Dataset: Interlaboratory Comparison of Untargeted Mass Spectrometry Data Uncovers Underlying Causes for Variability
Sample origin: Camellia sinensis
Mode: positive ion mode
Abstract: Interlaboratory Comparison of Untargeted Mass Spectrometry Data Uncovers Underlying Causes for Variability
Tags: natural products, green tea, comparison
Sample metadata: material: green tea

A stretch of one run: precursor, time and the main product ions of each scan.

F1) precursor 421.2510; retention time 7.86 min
321.1433 / 1.000
146.9826 / 0.274
322.1440 / 0.113
203.0450 / 0.111
221.0561 / 0.110

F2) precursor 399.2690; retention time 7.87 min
199.0729 / 1.000
299.1611 / 0.526
101.0971 / 0.278
83.0860 / 0.136
357.1460 / 0.129
143.0105 / 0.104
200.0758 / 0.089
300.1653 / 0.073
358.1493 / 0.056
243.0981 / 0.048
125.0004 / 0.043
57.0698 / 0.041
98.9857 / 0.036
296.2955 / 0.032
225.0879 / 0.030
283.2637 / 0.028
55.0548 / 0.022
102.0996 / 0.020
301.1689 / 0.017
359.1404 / 0.015
201.0783 / 0.012

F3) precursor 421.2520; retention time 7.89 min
321.1424 / 1.000
146.9831 / 0.294
221.0557 / 0.143
203.0446 / 0.110
322.1450 / 0.108
322.1591 / 0.053
341.1765 / 0.044
379.2219 / 0.033
112.0764 / 0.032
377.2009 / 0.029

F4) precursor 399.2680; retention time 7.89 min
199.0740 / 1.000
299.1614 / 0.542
357.1453 / 0.454
101.0966 / 0.195
283.2622 / 0.184
358.1497 / 0.182
296.2913 / 0.165
143.0097 / 0.138
83.0856 / 0.130
200.0748 / 0.101
359.1440 / 0.090
243.1021 / 0.064
297.2981 / 0.062
300.1594 / 0.047
225.0894 / 0.038
57.0691 / 0.037
98.9842 / 0.036
284.2594 / 0.031
284.2807 / 0.027
255.1796 / 0.025
301.1633 / 0.025
111.0432 / 0.024
119.0825 / 0.023
124.9965 / 0.021
201.0763 / 0.020
360.1656 / 0.020
361.1439 / 0.019
84.0943 / 0.018
343.1916 / 0.017
385.1570 / 0.016
273.2217 / 0.015
164.8233 / 0.015
329.2908 / 0.015
144.8520 / 0.014
299.1988 / 0.014
101.0595 / 0.014

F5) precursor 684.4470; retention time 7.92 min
184.0738 / 1.000
185.0760 / 0.063
667.5488 / 0.051
357.1436 / 0.032
373.1085 / 0.027
543.3719 / 0.022
671.3658 / 0.020
164.0811 / 0.018
509.8111 / 0.014
177.1092 / 0.014
374.1148 / 0.013
186.0739 / 0.013
630.3705 / 0.012
668.5329 / 0.011
133.0820 / 0.011
666.6129 / 0.010

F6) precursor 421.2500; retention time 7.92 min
321.1430 / 1.000
146.9816 / 0.308
322.1464 / 0.151
221.0518 / 0.096
379.2234 / 0.094
341.1748 / 0.085
112.0759 / 0.077
380.2219 / 0.039
323.1479 / 0.035
184.0747 / 0.030
149.0282 / 0.030
203.0461 / 0.028
343.1237 / 0.027
204.0471 / 0.027
291.2245 / 0.026

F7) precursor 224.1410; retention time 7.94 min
165.0549 / 1.000
93.0705 / 0.382
121.0653 / 0.325
101.9508 / 0.133
166.0599 / 0.113
79.0561 / 0.085
142.9747 / 0.047
100.9531 / 0.039
91.0544 / 0.039
119.0498 / 0.031
141.9357 / 0.024
182.9640 / 0.020
100.1104 / 0.018
94.0713 / 0.017
138.9688 / 0.016
143.1163 / 0.015
99.9668 / 0.015
122.0733 / 0.014
137.9701 / 0.014
71.0861 / 0.014
99.9751 / 0.013
98.9606 / 0.013
210.0710 / 0.013

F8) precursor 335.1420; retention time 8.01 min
95.0881 / 1.000
109.1017 / 0.648
165.0882 / 0.498
83.0861 / 0.429
123.1180 / 0.417
193.0901 / 0.384
81.0716 / 0.360
121.1053 / 0.301
119.0864 / 0.299
256.2650 / 0.281
321.3149 / 0.276
145.1081 / 0.265
261.2203 / 0.249
133.1005 / 0.236
91.0510 / 0.220
149.0998 / 0.215
85.0275 / 0.188
191.0224 / 0.185
85.0658 / 0.175
179.0665 / 0.175
207.1043 / 0.172
113.1176 / 0.164
189.1574 / 0.156
321.3351 / 0.156
307.2293 / 0.151

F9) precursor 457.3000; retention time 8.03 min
129.0558 / 1.000
211.1315 / 0.896
229.1444 / 0.710
83.0857 / 0.370
111.0436 / 0.344
339.1823 / 0.222
147.0658 / 0.198
376.1848 / 0.166
439.2649 / 0.146
139.0356 / 0.145
141.0906 / 0.132
101.0597 / 0.127
321.1745 / 0.106
212.1368 / 0.103
230.1504 / 0.103
336.1406 / 0.098
329.2337 / 0.094
440.2693 / 0.093
130.0588 / 0.070
133.0886 / 0.068
357.1612 / 0.066
127.0693 / 0.057
335.1629 / 0.054
439.2893 / 0.053
139.0448 / 0.053
357.2036 / 0.052
335.1371 / 0.052
337.1500 / 0.047
129.0820 / 0.047
337.1017 / 0.046
416.3144 / 0.044
357.1868 / 0.043
439.3283 / 0.040
321.2689 / 0.038
337.1217 / 0.038
99.0358 / 0.037

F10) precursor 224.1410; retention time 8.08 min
165.0556 / 1.000
93.0704 / 0.411
121.0654 / 0.293
101.9508 / 0.144
166.0560 / 0.077
79.0552 / 0.077
122.0678 / 0.066
58.0650 / 0.059
100.1108 / 0.049
119.0506 / 0.038
182.9634 / 0.035
137.9637 / 0.028
167.0667 / 0.027
99.9682 / 0.025
91.0540 / 0.025
138.9704 / 0.024
142.9787 / 0.022
147.0454 / 0.021
109.0999 / 0.021
103.0446 / 0.020
135.0835 / 0.019
153.1258 / 0.019
107.0878 / 0.016
149.0233 / 0.015
97.1024 / 0.015
171.1034 / 0.014
167.0563 / 0.013
210.0886 / 0.013
163.0813 / 0.013
141.9344 / 0.013
208.0388 / 0.013
101.1155 / 0.012
183.0894 / 0.012
77.0411 / 0.012
198.0688 / 0.012
184.9624 / 0.011

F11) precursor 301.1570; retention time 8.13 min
137.0081 / 1.000
212.2328 / 0.792
228.9777 / 0.733
91.0555 / 0.701
261.1084 / 0.586
97.0995 / 0.564
240.2250 / 0.514
243.0676 / 0.475
203.0285 / 0.469
209.1316 / 0.464
285.1689 / 0.414
287.1650 / 0.380
191.1082 / 0.374
212.2431 / 0.373
107.0564 / 0.346
242.2357 / 0.329
263.2050 / 0.318
75.0438 / 0.307
105.0315 / 0.292
83.0824 / 0.290
264.2165 / 0.290
199.1492 / 0.268
203.0911 / 0.268
285.0016 / 0.268
276.1184 / 0.263
111.0788 / 0.246
192.1044 / 0.246
271.1567 / 0.246

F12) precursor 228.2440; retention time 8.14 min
102.0929 / 1.000
88.0767 / 0.740
74.0614 / 0.216
69.0705 / 0.195
95.0780 / 0.156
186.1821 / 0.145
157.0854 / 0.127
158.1553 / 0.127
206.1660 / 0.126
155.1069 / 0.125
62.0586 / 0.123
101.9716 / 0.123
107.0839 / 0.117

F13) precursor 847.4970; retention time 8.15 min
184.0734 / 1.000
828.5369 / 0.254
829.5355 / 0.221
587.4675 / 0.134
830.5493 / 0.130
185.0760 / 0.127
828.5062 / 0.092
171.1192 / 0.085
812.5489 / 0.078
845.4844 / 0.067
588.4693 / 0.060
759.4604 / 0.055
589.4849 / 0.052
845.5245 / 0.050
831.5395 / 0.050
813.5490 / 0.045
789.4234 / 0.043
794.5312 / 0.042
719.4341 / 0.040
505.3565 / 0.037
536.2916 / 0.036
672.4247 / 0.036
703.4393 / 0.036
593.9433 / 0.035
674.3763 / 0.034
831.5737 / 0.034
661.6000 / 0.030
814.5782 / 0.029
337.2801 / 0.029
372.1785 / 0.029
810.5451 / 0.029

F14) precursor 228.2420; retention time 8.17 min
198.7999 / 1.000
88.0783 / 0.897
102.0895 / 0.753
116.1041 / 0.532
101.9641 / 0.519
109.1008 / 0.468
74.0593 / 0.407
174.1635 / 0.354
212.2355 / 0.316
202.8083 / 0.304
59.9552 / 0.278
74.9199 / 0.266
71.0285 / 0.259
119.0905 / 0.259
96.0299 / 0.251

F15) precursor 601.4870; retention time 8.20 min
177.0800 / 1.000
133.0940 / 0.697
335.2591 / 0.659
313.2792 / 0.629

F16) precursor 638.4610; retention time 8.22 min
184.0739 / 1.000
601.2609 / 0.378
185.0732 / 0.075
623.5073 / 0.066
623.4488 / 0.039
596.2495 / 0.037
499.2693 / 0.034
133.0859 / 0.033
597.2392 / 0.024
599.2383 / 0.023
496.3785 / 0.023
275.2027 / 0.021
601.1945 / 0.021
497.3885 / 0.018
597.2622 / 0.015
177.1159 / 0.015
356.3981 / 0.014
621.5306 / 0.012
291.1818 / 0.011
333.2477 / 0.011
501.3519 / 0.010
497.3592 / 0.010

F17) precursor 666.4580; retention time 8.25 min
184.0741 / 1.000
185.0764 / 0.066
186.0792 / 0.012

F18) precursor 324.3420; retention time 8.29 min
285.1089 / 1.000
284.2941 / 0.726
95.0851 / 0.428
83.0871 / 0.334
267.0031 / 0.320
97.0976 / 0.320

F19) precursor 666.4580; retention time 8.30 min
184.0739 / 1.000
185.0763 / 0.102
133.0891 / 0.053
525.3546 / 0.047
89.0579 / 0.031
621.3078 / 0.026
624.3275 / 0.024
104.1073 / 0.023
331.1570 / 0.022
403.3974 / 0.018
371.1653 / 0.018
608.2687 / 0.015
428.1755 / 0.014
648.3604 / 0.014
627.3942 / 0.013
211.1383 / 0.013
525.3976 / 0.013
537.2963 / 0.013
613.7742 / 0.013
649.3777 / 0.012
176.1058 / 0.012
514.3467 / 0.012
499.0901 / 0.012
393.3282 / 0.012
311.2971 / 0.011
505.3843 / 0.011
649.4354 / 0.011
141.1270 / 0.010

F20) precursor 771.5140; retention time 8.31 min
184.0733 / 1.000
756.5586 / 0.328
757.5625 / 0.129
594.4574 / 0.121
756.5245 / 0.110
593.4634 / 0.108
611.4630 / 0.098
754.5236 / 0.071
185.0752 / 0.066
335.2574 / 0.065

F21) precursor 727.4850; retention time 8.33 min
184.0724 / 1.000

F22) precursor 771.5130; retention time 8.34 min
184.0740 / 1.000
756.5436 / 0.263
756.5762 / 0.253
593.4457 / 0.209
611.4604 / 0.078
757.5643 / 0.074
594.4429 / 0.058
754.5385 / 0.057
195.0016 / 0.056
185.0752 / 0.054
594.4716 / 0.050
303.0470 / 0.050
335.2492 / 0.045
184.0488 / 0.041
335.2696 / 0.039
612.4752 / 0.038
610.4592 / 0.036
177.1138 / 0.035

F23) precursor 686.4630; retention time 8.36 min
184.0742 / 1.000
185.0784 / 0.059

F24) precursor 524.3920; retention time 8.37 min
184.0739 / 1.000
104.1073 / 0.619
506.3609 / 0.278
507.3633 / 0.064
105.1117 / 0.033
185.0742 / 0.029
258.1096 / 0.024
341.3106 / 0.024
86.0956 / 0.022
508.3912 / 0.010

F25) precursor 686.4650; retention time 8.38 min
184.0739 / 1.000
185.0773 / 0.065

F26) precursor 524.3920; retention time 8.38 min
184.0736 / 1.000
104.1081 / 0.590
506.3588 / 0.258
185.0770 / 0.064
507.3619 / 0.051
105.1099 / 0.036
341.3031 / 0.032
258.1097 / 0.018
508.3732 / 0.017
447.2761 / 0.016
86.0934 / 0.013
393.1908 / 0.012
313.2714 / 0.012
508.3540 / 0.011
283.2590 / 0.011
85.1027 / 0.010
486.1983 / 0.010

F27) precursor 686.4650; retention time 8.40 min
184.0741 / 1.000
185.0777 / 0.062
167.1636 / 0.017

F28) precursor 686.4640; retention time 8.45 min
184.0739 / 1.000
185.0765 / 0.082

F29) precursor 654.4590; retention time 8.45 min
184.0738 / 1.000
517.3849 / 0.063
343.2544 / 0.042
477.1277 / 0.040
185.0760 / 0.037
313.2685 / 0.034
579.3928 / 0.033
264.2135 / 0.031
323.1854 / 0.031
305.2480 / 0.027
365.1953 / 0.026
371.1564 / 0.026
559.3588 / 0.025
635.5618 / 0.025
153.0153 / 0.024
460.1787 / 0.024
509.3979 / 0.024
604.8310 / 0.024
379.2045 / 0.023
240.2331 / 0.022
340.1785 / 0.021
357.1490 / 0.021
343.1581 / 0.021
637.4863 / 0.021
555.1695 / 0.020
175.1023 / 0.020
352.1754 / 0.020
177.1278 / 0.019
285.0522 / 0.019
181.0474 / 0.019

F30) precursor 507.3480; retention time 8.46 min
426.1402 / 1.000
195.0022 / 0.835
313.2753 / 0.753
424.1447 / 0.605
367.3217 / 0.528
425.1504 / 0.501
385.1140 / 0.271
415.2265 / 0.257
489.2555 / 0.254
383.1195 / 0.197
176.9996 / 0.189
428.1422 / 0.171
371.1636 / 0.158
427.1457 / 0.139
433.2346 / 0.136
176.9897 / 0.099
260.1053 / 0.082
229.1434 / 0.076
384.1206 / 0.075
417.2263 / 0.065
216.0644 / 0.060
89.0609 / 0.057
444.1483 / 0.051
304.1591 / 0.051
403.2900 / 0.051
368.3313 / 0.050
159.1222 / 0.050
232.0693 / 0.048
490.2476 / 0.047
264.1073 / 0.046
133.0879 / 0.045
469.2970 / 0.043
335.2684 / 0.042
490.2852 / 0.042

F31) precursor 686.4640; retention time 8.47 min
184.0742 / 1.000
185.0781 / 0.087
104.1054 / 0.012

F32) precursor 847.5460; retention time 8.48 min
184.0736 / 1.000
185.0759 / 0.077
587.4631 / 0.077
589.4937 / 0.069
830.5496 / 0.068

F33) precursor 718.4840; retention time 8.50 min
184.0740 / 1.000
185.0772 / 0.054
371.1562 / 0.027
541.3875 / 0.023
371.1732 / 0.017
561.3414 / 0.015
372.1556 / 0.012

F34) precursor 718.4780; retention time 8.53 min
184.0740 / 1.000
371.1629 / 0.074
185.0762 / 0.048
541.3889 / 0.044
493.3984 / 0.034
335.2570 / 0.033
372.1605 / 0.029
355.1929 / 0.022
186.0813 / 0.019
589.3608 / 0.015
281.1676 / 0.015
542.3835 / 0.014
700.4684 / 0.014
688.4819 / 0.014
645.4511 / 0.014
687.4192 / 0.014
581.4062 / 0.013
559.5208 / 0.013
419.7101 / 0.012
576.5217 / 0.012
703.3666 / 0.011
701.5118 / 0.011
701.4693 / 0.011
385.1317 / 0.010

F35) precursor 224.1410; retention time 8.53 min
165.0553 / 1.000
93.0714 / 0.302
121.0657 / 0.271
166.0580 / 0.097
79.0548 / 0.063
119.0491 / 0.061
91.0536 / 0.054
94.0738 / 0.053
101.9516 / 0.050
99.9714 / 0.036
100.1100 / 0.033
60.0795 / 0.028
58.0646 / 0.026
122.0685 / 0.024
138.9773 / 0.021
207.0353 / 0.015
83.0857 / 0.015
142.9752 / 0.015
167.0569 / 0.014
97.9461 / 0.013
77.0372 / 0.013
180.1741 / 0.013
110.0603 / 0.012
186.1866 / 0.011
147.0807 / 0.011

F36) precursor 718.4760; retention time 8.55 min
184.0740 / 1.000
185.0763 / 0.062
371.1672 / 0.031
355.1890 / 0.020
700.4537 / 0.019
561.3415 / 0.018
683.4683 / 0.013
645.4500 / 0.011

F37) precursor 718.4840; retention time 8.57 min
184.0735 / 1.000
185.0768 / 0.050
371.1676 / 0.025
645.4312 / 0.011
185.0398 / 0.011
561.3309 / 0.011

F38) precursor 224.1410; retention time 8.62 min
165.0549 / 1.000
93.0713 / 0.323
121.0639 / 0.270
166.0601 / 0.079
100.1118 / 0.046
79.0554 / 0.041
122.0668 / 0.037
60.0805 / 0.035
119.0508 / 0.029
94.0728 / 0.025
101.9496 / 0.025
179.1306 / 0.022
144.1398 / 0.020
58.0656 / 0.020
103.0521 / 0.018
99.9682 / 0.018
171.0844 / 0.015
180.1304 / 0.014
165.0884 / 0.013
143.1214 / 0.013
80.0585 / 0.012
83.0842 / 0.012
165.0280 / 0.012
191.1440 / 0.011

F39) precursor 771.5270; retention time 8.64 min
609.4507 / 1.000
610.4540 / 0.475
184.0735 / 0.234
611.4568 / 0.134
756.5505 / 0.076
591.4430 / 0.045
517.4082 / 0.035
595.4722 / 0.032
607.4437 / 0.032
195.0024 / 0.029
736.4854 / 0.028
754.4865 / 0.027
525.3536 / 0.027
592.4359 / 0.027
753.4998 / 0.026
596.4819 / 0.022
612.4632 / 0.021
753.4728 / 0.020
313.2759 / 0.018
735.4600 / 0.017
717.4732 / 0.017
754.5319 / 0.017
595.4913 / 0.017
513.3655 / 0.017
755.5570 / 0.016
735.5004 / 0.015
261.2273 / 0.015
535.4210 / 0.013
757.5594 / 0.013
699.4653 / 0.013
608.4446 / 0.013
541.3986 / 0.012
755.5027 / 0.012
333.2498 / 0.012
633.4471 / 0.010
733.3409 / 0.010

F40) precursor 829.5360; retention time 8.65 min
184.0742 / 1.000
812.5454 / 0.176
811.5194 / 0.095
796.5424 / 0.069
185.0781 / 0.067
573.4855 / 0.049
813.5270 / 0.048
